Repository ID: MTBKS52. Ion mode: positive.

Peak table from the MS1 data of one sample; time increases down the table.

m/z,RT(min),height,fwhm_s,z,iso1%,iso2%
341.135,5.38,1.9e1,3,-,-,-
145.930,5.38,1.7e1,6,-,-,-
128.950,5.40,6.3e1,14,-,-,-
835.254,5.40,5.2e1,2,-,-,-
520.222,5.41,5.7e1,3,-,-,-
465.209,5.43,2.2e1,5,-,-,-
186.958,5.44,3.2e1,6,-,-,-
261.064,5.44,2.3e1,4,-,-,-
113.963,5.45,6.3e1,39,-,-,-
186.954,5.45,3.0e1,12,-,-,-
771.226,5.46,4.3e1,2,-,-,-
685.162,5.46,2.0e1,6,-,-,-
491.111,5.47,4.2e1,4,-,-,-
159.960,5.47,1.9e1,8,-,-,-
130.967,5.48,5.0e1,6,-,-,-
441.199,5.50,2.3e1,2,-,-,-
331.079,5.51,8.1e1,4,-,-,-
128.951,5.51,5.0e1,4,-,-,-
771.201,5.51,4.7e1,5,1,50,-
773.222,5.51,4.1e1,3,-,-,-
760.200,5.54,7.7e1,5,-,-,-
711.190,5.54,4.3e1,3,-,-,-
790.132,5.54,3.1e1,4,-,-,-
492.114,5.54,2.0e1,3,-,-,-
793.195,5.55,1.7e1,4,-,-,-
802.224,5.56,3.7e1,5,-,-,-
715.181,5.56,7.0e1,4,1,39,-
141.956,5.56,4.3e1,23,-,-,-
557.156,5.57,6.9e1,4,-,-,-
835.252,5.57,5.3e1,3,-,-,-
186.954,5.57,5.1e1,12,-,-,-
271.189,5.60,3.5e1,2,-,-,-
431.167,5.62,2.4e1,2,-,-,-
743.222,5.62,2.0e1,6,-,-,-
660.193,5.63,7.9e1,3,-,-,-
497.201,5.63,3.6e1,5,-,-,-
468.225,5.64,3.6e1,3,-,-,-
741.217,5.64,2.7e1,4,-,-,-
600.288,5.65,2.1e1,5,-,-,-
599.293,5.66,7.5e1,4,-,-,-
